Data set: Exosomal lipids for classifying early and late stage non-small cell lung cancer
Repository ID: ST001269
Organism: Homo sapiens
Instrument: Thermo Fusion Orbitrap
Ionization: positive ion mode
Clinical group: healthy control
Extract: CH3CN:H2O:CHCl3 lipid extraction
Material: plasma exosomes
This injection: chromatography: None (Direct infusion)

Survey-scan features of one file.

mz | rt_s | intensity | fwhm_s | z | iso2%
652.412 | 144 | 7.7e4 | 59 | - | -
415.254 | 144 | 7.4e4 | 59 | - | -
295.227 | 144 | 6.9e4 | 43 | - | -
359.256 | 144 | 6.9e4 | 49 | - | -
430.265 | 144 | 6.6e4 | 59 | - | -
892.833 | 144 | 6.3e4 | 70 | - | -
192.093 | 160 | 8.6e2 | 29 | - | -
202.080 | 166 | 2.0e3 | 29 | - | -
205.101 | 166 | 1.8e3 | 29 | - | -
190.065 | 166 | 9.9e2 | 29 | - | -
1211.783 | 166 | 7.7e2 | 29 | - | -
203.087 | 166 | 5.8e2 | 23 | - | -
205.088 | 166 | 5.1e2 | 29 | - | -
1211.768 | 166 | 4.0e2 | 29 | - | -
1582.040 | 166 | 3.8e2 | 23 | - | -
202.078 | 172 | 6.2e5 | 29 | 1 | -
204.093 | 172 | 8.4e3 | 29 | 1 | -
215.073 | 172 | 1.7e3 | 29 | - | -
1211.334 | 172 | 1.4e3 | 23 | - | -
190.073 | 172 | 7.7e2 | 29 | - | -
1582.150 | 172 | 7.5e2 | 23 | - | -
206.109 | 178 | 5.3e2 | 29 | - | -
202.083 | 178 | 4.1e2 | 29 | - | -
190.078 | 178 | 2.5e2 | 29 | - | -
400.379 | 196 | 3.4e5 | 92 | 1 | -
667.643 | 196 | 8.1e4 | 49 | - | -
398.363 | 196 | 7.7e4 | 65 | - | -
368.425 | 196 | 7.5e4 | 114 | - | -
270.279 | 201 | 2.6e6 | 194 | 1 | -
647.459 | 201 | 1.9e6 | 108 | 1 | 9
848.770 | 201 | 8.8e5 | 22 | - | -
736.543 | 201 | 3.9e5 | 135 | 1 | 14
879.820 | 201 | 3.8e5 | 22 | - | -
546.400 | 201 | 2.8e5 | 76 | 1 | -
768.707 | 201 | 2.8e5 | 17 | - | -
186.222 | 201 | 2.6e5 | 108 | - | -
638.608 | 201 | 2.5e5 | 76 | - | -
502.374 | 201 | 2.1e5 | 71 | 1 | -
685.415 | 201 | 1.2e5 | 76 | 1 | -
635.456 | 201 | 1.2e5 | 130 | - | -
881.835 | 201 | 8.3e4 | 22 | - | -
599.390 | 201 | 7.9e4 | 194 | - | -
259.282 | 201 | 7.7e4 | 248 | - | -
229.272 | 201 | 7.6e4 | 189 | - | -
760.219 | 201 | 7.2e4 | 65 | - | -
767.535 | 201 | 7.2e4 | 92 | - | -
932.864 | 201 | 7.0e4 | 291 | - | -
878.729 | 201 | 6.2e4 | 345 | - | -
413.266 | 201 | 6.0e4 | 227 | - | -
891.821 | 201 | 5.9e4 | 297 | - | -
695.499 | 201 | 5.6e4 | 81 | - | -
533.341 | 201 | 5.6e4 | 49 | - | -
373.351 | 201 | 5.3e4 | 81 | - | -
440.410 | 201 | 5.0e4 | 86 | - | -
854.584 | 201 | 4.8e4 | 27 | - | -
611.580 | 201 | 4.7e4 | 33 | - | -
485.290 | 201 | 4.6e4 | 54 | - | -
764.574 | 201 | 4.5e4 | 65 | - | -
448.350 | 201 | 4.3e4 | 59 | - | -
612.181 | 201 | 4.0e4 | 27 | - | -
808.585 | 207 | 2.6e5 | 27 | - | -
669.441 | 207 | 9.1e4 | 189 | - | -
801.694 | 207 | 8.5e4 | 141 | - | -
811.758 | 207 | 5.7e4 | 87 | - | -
815.700 | 207 | 5.3e4 | 38 | - | -
540.535 | 207 | 4.7e4 | 92 | - | -
631.449 | 207 | 3.8e4 | 33 | - | -
822.755 | 212 | 9.8e5 | 205 | - | -
874.786 | 212 | 9.3e5 | 108 | - | -
546.831 | 212 | 7.8e4 | 162 | - | -
722.681 | 212 | 7.7e4 | 194 | 1 | -
871.758 | 212 | 7.5e4 | 194 | - | -
686.200 | 212 | 7.0e4 | 248 | - | -
897.774 | 212 | 6.6e4 | 404 | - | -
739.651 | 212 | 6.4e4 | 135 | - | -
736.645 | 212 | 6.3e4 | 97 | - | -
897.731 | 212 | 6.3e4 | 135 | - | -
735.573 | 212 | 6.3e4 | 38 | - | -
822.482 | 212 | 6.0e4 | 81 | - | -
780.708 | 212 | 5.8e4 | 130 | - | -
512.504 | 212 | 5.5e4 | 92 | - | -
781.555 | 212 | 5.5e4 | 162 | - | -
553.459 | 212 | 5.4e4 | 114 | - | -
656.582 | 212 | 5.2e4 | 38 | - | -
601.764 | 212 | 5.1e4 | 27 | - | -
839.789 | 212 | 5.0e4 | 92 | - | -
301.205 | 212 | 5.0e4 | 32 | - | -
301.329 | 212 | 4.8e4 | 113 | - | -
785.653 | 212 | 4.8e4 | 49 | - | -
745.632 | 212 | 4.5e4 | 216 | - | -
733.557 | 212 | 4.5e4 | 44 | - | -
925.805 | 212 | 4.4e4 | 38 | - | -
814.688 | 212 | 4.4e4 | 86 | - | -
489.314 | 212 | 4.4e4 | 38 | - | -
759.587 | 212 | 4.3e4 | 54 | - | -
832.583 | 212 | 4.1e4 | 49 | - | -
798.666 | 212 | 4.1e4 | 38 | - | -
511.328 | 212 | 4.1e4 | 49 | - | -
923.789 | 212 | 3.7e4 | 54 | - | -
900.801 | 217 | 3.4e5 | 38 | - | -
614.819 | 217 | 7.2e4 | 162 | - | -
682.806 | 217 | 5.8e4 | 211 | - | -
768.708 | 223 | 2.9e5 | 156 | - | -
910.791 | 223 | 6.2e4 | 259 | - | -
854.808 | 223 | 5.9e4 | 248 | - | -
522.356 | 223 | 5.7e4 | 242 | - | -
857.748 | 223 | 5.3e4 | 103 | - | -
895.715 | 223 | 5.1e4 | 135 | - | -
215.126 | 223 | 4.5e4 | 108 | - | -
754.692 | 223 | 4.2e4 | 32 | - | -
901.725 | 223 | 4.1e4 | 44 | - | -
786.601 | 228 | 1.4e6 | 162 | - | -
902.817 | 228 | 5.3e5 | 65 | - | -
881.757 | 228 | 3.5e5 | 232 | - | -
855.741 | 228 | 2.9e5 | 119 | - | -
883.772 | 228 | 1.6e5 | 356 | - | -
829.725 | 228 | 9.1e4 | 60 | - | -
1057.916 | 228 | 6.7e4 | 118 | 1 | -
338.238 | 228 | 6.1e4 | 119 | - | -
888.802 | 228 | 6.0e4 | 313 | - | -
433.331 | 228 | 5.5e4 | 269 | - | -
497.343 | 228 | 5.4e4 | 162 | - | -
441.298 | 228 | 5.4e4 | 76 | - | -
765.680 | 228 | 5.2e4 | 216 | - | -
772.585 | 228 | 5.2e4 | 141 | - | -
922.786 | 228 | 5.2e4 | 146 | - | -
871.715 | 228 | 5.0e4 | 124 | - | -
551.381 | 228 | 5.0e4 | 108 | - | -
857.756 | 233 | 6.8e4 | 141 | - | -
446.123 | 233 | 5.8e4 | 410 | - | -
786.592 | 233 | 5.5e4 | 141 | - | -
933.867 | 233 | 4.8e4 | 27 | - | -
835.604 | 239 | 5.9e4 | 248 | - | -
268.191 | 239 | 4.3e4 | 48 | - | -
356.069 | 239 | 4.1e4 | 32 | - | -
777.123 | 244 | 5.4e4 | 135 | - | -
346.295 | 244 | 4.0e4 | 48 | - | -
352.160 | 250 | 6.6e4 | 269 | - | -
860.770 | 250 | 6.4e4 | 254 | - | -
674.672 | 250 | 5.4e4 | 372 | - | -
687.442 | 250 | 5.3e4 | 146 | - | -
465.143 | 250 | 4.6e4 | 129 | - | -
841.726 | 250 | 4.3e4 | 92 | - | -
269.267 | 250 | 4.2e4 | 43 | - | -
836.616 | 255 | 6.5e4 | 243 | - | -
692.625 | 255 | 5.2e4 | 75 | - | -
272.186 | 255 | 5.1e4 | 108 | - | -
410.472 | 255 | 4.4e4 | 92 | - | -
539.162 | 255 | 4.0e4 | 38 | - | -
258.170 | 255 | 3.7e4 | 48 | - | -
173.449 | 260 | 1.4e5 | 65 | - | -
329.243 | 260 | 3.9e4 | 32 | - | -
735.573 | 271 | 4.0e4 | 22 | - | -
829.725 | 277 | 8.7e4 | 86 | - | -
1196.824 | 282 | 5.3e4 | 178 | - | -
822.745 | 287 | 5.2e4 | 184 | - | -
220.182 | 287 | 5.2e4 | 43 | - | -
356.069 | 287 | 5.0e4 | 81 | - | -
209.154 | 287 | 4.8e4 | 102 | - | -
275.162 | 293 | 6.1e4 | 215 | - | -
372.105 | 293 | 6.0e4 | 280 | - | -
1210.909 | 293 | 5.7e4 | 38 | - | -
228.232 | 293 | 4.1e4 | 70 | - | -
925.805 | 293 | 4.0e4 | 81 | - | -
540.889 | 298 | 1.7e5 | 404 | - | -
883.764 | 303 | 6.4e4 | 318 | - | -
504.858 | 303 | 4.9e4 | 108 | - | -
904.745 | 303 | 4.6e4 | 75 | - | -
227.164 | 303 | 4.5e4 | 75 | - | -
641.606 | 303 | 4.3e4 | 124 | - | -
900.801 | 309 | 3.0e5 | 92 | - | -
670.641 | 309 | 5.9e4 | 135 | - | -
926.817 | 309 | 5.6e4 | 162 | - | -
802.698 | 309 | 5.5e4 | 130 | - | -
327.078 | 309 | 4.4e4 | 118 | - | -
852.713 | 314 | 6.5e4 | 297 | - | -
809.742 | 314 | 5.5e4 | 178 | - | -
280.162 | 314 | 5.2e4 | 108 | - | -
262.188 | 314 | 4.5e4 | 199 | - | -
811.758 | 314 | 4.4e4 | 38 | - | -
572.845 | 320 | 6.4e4 | 329 | - | -
629.862 | 325 | 4.3e4 | 65 | - | -
692.625 | 325 | 3.9e4 | 38 | - | -
257.247 | 330 | 4.3e4 | 135 | - | -
239.091 | 341 | 7.9e4 | 59 | - | -
253.143 | 341 | 4.6e4 | 151 | - | -
389.257 | 347 | 1.8e5 | 65 | - | -
606.546 | 347 | 8.0e4 | 86 | - | -
291.195 | 347 | 7.9e4 | 54 | - | -
476.395 | 347 | 6.4e4 | 221 | - | -
696.526 | 347 | 4.9e4 | 38 | - | -
601.192 | 347 | 4.7e4 | 118 | - | -
282.279 | 347 | 4.5e4 | 81 | - | -
569.454 | 352 | 1.3e5 | 65 | 1 | -
582.465 | 352 | 1.0e5 | 38 | - | -
801.694 | 352 | 7.2e4 | 172 | - | -
580.494 | 352 | 6.6e4 | 43 | - | -
301.211 | 352 | 4.5e4 | 97 | - | -
605.357 | 352 | 3.9e4 | 38 | - | -
530.465 | 357 | 3.3e5 | 59 | 1 | -
428.249 | 357 | 1.2e5 | 54 | - | -
652.412 | 357 | 6.6e4 | 221 | - | -
674.593 | 357 | 6.6e4 | 399 | - | -
301.205 | 357 | 6.5e4 | 237 | - | -
384.223 | 357 | 6.4e4 | 38 | - | -
277.216 | 357 | 6.2e4 | 113 | - | -
561.331 | 357 | 6.2e4 | 59 | - | -
857.756 | 357 | 6.0e4 | 59 | - | -
474.402 | 357 | 5.9e4 | 38 | - | -
256.263 | 357 | 5.7e4 | 92 | - | -
386.238 | 357 | 5.7e4 | 75 | - | -
430.265 | 357 | 5.5e4 | 102 | - | -
823.679 | 357 | 5.5e4 | 184 | - | -
336.326 | 357 | 5.4e4 | 27 | - | -
222.157 | 357 | 5.4e4 | 156 | - | -
517.305 | 357 | 4.9e4 | 27 | - | -
272.186 | 357 | 4.7e4 | 92 | - | -
666.836 | 357 | 4.4e4 | 108 | - | -
207.138 | 357 | 4.4e4 | 75 | - | -
695.499 | 357 | 3.7e4 | 38 | - | -
786.601 | 363 | 1.2e6 | 199 | - | -
902.817 | 363 | 4.3e5 | 32 | - | -
900.802 | 363 | 3.0e5 | 178 | - | -
472.275 | 363 | 1.7e5 | 65 | - | -
271.154 | 363 | 7.1e4 | 237 | - | -
333.204 | 363 | 6.7e4 | 275 | - | -
692.406 | 363 | 6.7e4 | 81 | - | -
415.254 | 363 | 6.6e4 | 92 | - | -
303.193 | 363 | 6.3e4 | 199 | - | -
533.457 | 363 | 6.0e4 | 27 | - | -
205.159 | 363 | 5.7e4 | 210 | - | -
474.291 | 363 | 5.5e4 | 145 | - | -
191.107 | 363 | 5.4e4 | 215 | - | -
465.143 | 363 | 4.7e4 | 135 | - | -
736.645 | 363 | 4.6e4 | 38 | - | -
269.138 | 363 | 4.2e4 | 59 | - | -
180.138 | 363 | 3.9e4 | 43 | - | -
553.459 | 363 | 3.6e4 | 43 | - | -
299.185 | 368 | 5.6e4 | 75 | - | -
505.425 | 368 | 5.4e4 | 59 | - | -
562.343 | 368 | 5.1e4 | 102 | - | -
258.170 | 368 | 4.7e4 | 108 | - | -
281.175 | 373 | 4.4e4 | 48 | - | -
267.195 | 373 | 4.1e4 | 48 | - | -
209.154 | 379 | 4.4e4 | 113 | - | -
694.832 | 390 | 7.0e4 | 383 | - | -
601.192 | 390 | 5.5e4 | 22 | - | -
546.831 | 390 | 4.4e4 | 27 | - | -
600.882 | 395 | 5.5e4 | 65 | - | -
288.922 | 395 | 4.6e4 | 215 | - | -
530.861 | 395 | 4.3e4 | 48 | - | -
497.343 | 406 | 4.4e4 | 75 | - | -
551.381 | 406 | 4.3e4 | 81 | - | -
902.817 | 411 | 4.1e5 | 54 | - | -
400.379 | 411 | 3.3e5 | 183 | 1 | -
857.755 | 411 | 5.9e4 | 48 | - | -
686.418 | 411 | 4.8e4 | 119 | - | -
733.557 | 411 | 4.4e4 | 27 | - | -
215.125 | 411 | 4.3e4 | 38 | - | -
670.641 | 411 | 4.0e4 | 81 | - | -
781.555 | 417 | 5.6e4 | 48 | - | -
926.817 | 417 | 4.2e4 | 119 | - | -
505.174 | 422 | 5.0e4 | 167 | - | -
692.835 | 427 | 2.4e5 | 431 | - | -
598.848 | 427 | 6.3e4 | 167 | - | -
614.819 | 427 | 5.3e4 | 189 | - | -
611.580 | 433 | 6.0e4 | 178 | - | -
841.668 | 433 | 4.1e4 | 48 | - | -
638.608 | 438 | 4.0e5 | 205 | - | -
372.347 | 438 | 2.5e5 | 237 | - | -
398.363 | 438 | 8.7e4 | 145 | - | -
1210.767 | 438 | 5.6e4 | 43 | - | -
430.265 | 438 | 4.8e4 | 32 | - | -
424.897 | 444 | 9.3e4 | 339 | - | -
703.867 | 444 | 7.2e4 | 312 | - | -
737.167 | 444 | 6.5e4 | 215 | - | -
744.852 | 444 | 6.4e4 | 329 | - | -
530.861 | 444 | 6.0e4 | 140 | - | -
204.084 | 444 | 5.1e4 | 86 | - | -
732.874 | 444 | 4.9e4 | 113 | - | -
474.940 | 444 | 4.7e4 | 75 | - | -
546.831 | 444 | 4.7e4 | 113 | - | -
719.854 | 449 | 5.7e4 | 162 | - | -
629.862 | 454 | 5.5e4 | 108 | - | -
736.857 | 454 | 5.2e4 | 129 | - | -
336.927 | 454 | 4.2e4 | 81 | - | -
802.698 | 460 | 4.1e4 | 119 | - | -
848.770 | 465 | 8.1e5 | 81 | - | -
902.817 | 465 | 4.2e5 | 43 | - | -
666.640 | 465 | 2.6e5 | 199 | - | -
610.577 | 465 | 1.7e5 | 232 | - | -
639.612 | 465 | 1.5e5 | 215 | - | -
368.425 | 465 | 7.4e4 | 210 | - | -
636.593 | 465 | 6.3e4 | 183 | - | -
1196.824 | 465 | 5.7e4 | 38 | - | -
857.756 | 465 | 5.4e4 | 59 | - | -
772.585 | 465 | 5.0e4 | 38 | - | -
922.786 | 465 | 4.2e4 | 70 | - | -
663.855 | 481 | 4.7e4 | 92 | - | -
474.940 | 481 | 4.4e4 | 65 | - | -
805.155 | 481 | 4.3e4 | 97 | - | -
542.927 | 481 | 3.9e4 | 97 | - | -
902.817 | 497 | 4.0e5 | 32 | - | -
373.351 | 503 | 6.2e4 | 140 | - | -
415.254 | 503 | 5.2e4 | 43 | - | -
809.742 | 503 | 4.8e4 | 140 | - | -
739.650 | 503 | 3.9e4 | 27 | - | -
893.700 | 503 | 3.9e4 | 48 | - | -
281.175 | 503 | 3.7e4 | 38 | - | -
404.915 | 508 | 6.4e4 | 118 | - | -
446.888 | 508 | 5.2e4 | 113 | - | -
256.962 | 508 | 4.9e4 | 113 | - | -
204.093 | 508 | 4.4e4 | 92 | - | -
204.084 | 508 | 4.1e4 | 81 | - | -
600.882 | 514 | 4.7e4 | 43 | - | -
514.875 | 514 | 4.7e4 | 81 | - | -
220.182 | 514 | 4.0e4 | 43 | - | -
910.792 | 514 | 3.8e4 | 81 | - | -
697.849 | 519 | 4.8e4 | 38 | - | -
921.731 | 519 | 4.3e4 | 43 | - | -
610.915 | 519 | 3.6e4 | 54 | - | -
1211.251 | 524 | 5.9e4 | 43 | - | -
836.617 | 530 | 7.0e4 | 145 | - | -
767.535 | 530 | 5.2e4 | 129 | - | -
465.143 | 530 | 4.9e4 | 65 | - | -
272.186 | 530 | 4.8e4 | 70 | - | -
228.232 | 530 | 4.1e4 | 38 | - | -
857.756 | 546 | 5.0e4 | 27 | - | -
932.864 | 546 | 4.4e4 | 92 | - | -
384.223 | 551 | 3.7e4 | 48 | - | -
902.817 | 557 | 4.0e5 | 59 | - | -
768.707 | 557 | 2.2e5 | 27 | - | -
329.243 | 567 | 4.2e4 | 199 | - | -
745.632 | 567 | 3.8e4 | 48 | - | -
256.263 | 573 | 4.6e4 | 32 | - | -
512.504 | 573 | 4.4e4 | 43 | - | -
772.585 | 573 | 3.9e4 | 38 | - | -
857.755 | 578 | 4.9e4 | 27 | - | -
205.159 | 578 | 4.7e4 | 48 | - | -
333.204 | 578 | 4.5e4 | 108 | - | -
432.368 | 578 | 4.5e4 | 65 | - | -
538.431 | 578 | 4.4e4 | 54 | - | -
910.792 | 578 | 4.2e4 | 38 | - | -
295.190 | 578 | 4.1e4 | 54 | - | -
786.601 | 589 | 1.1e6 | 81 | - | -
867.684 | 589 | 6.8e4 | 135 | - | -
253.143 | 589 | 5.8e4 | 113 | - | -
299.185 | 589 | 5.4e4 | 156 | - | -
922.786 | 589 | 4.9e4 | 48 | - | -
764.574 | 589 | 4.9e4 | 32 | - | -
582.458 | 589 | 4.7e4 | 92 | - | -
338.238 | 589 | 4.6e4 | 43 | - | -
227.164 | 589 | 4.5e4 | 113 | - | -
275.162 | 589 | 4.1e4 | 43 | - | -
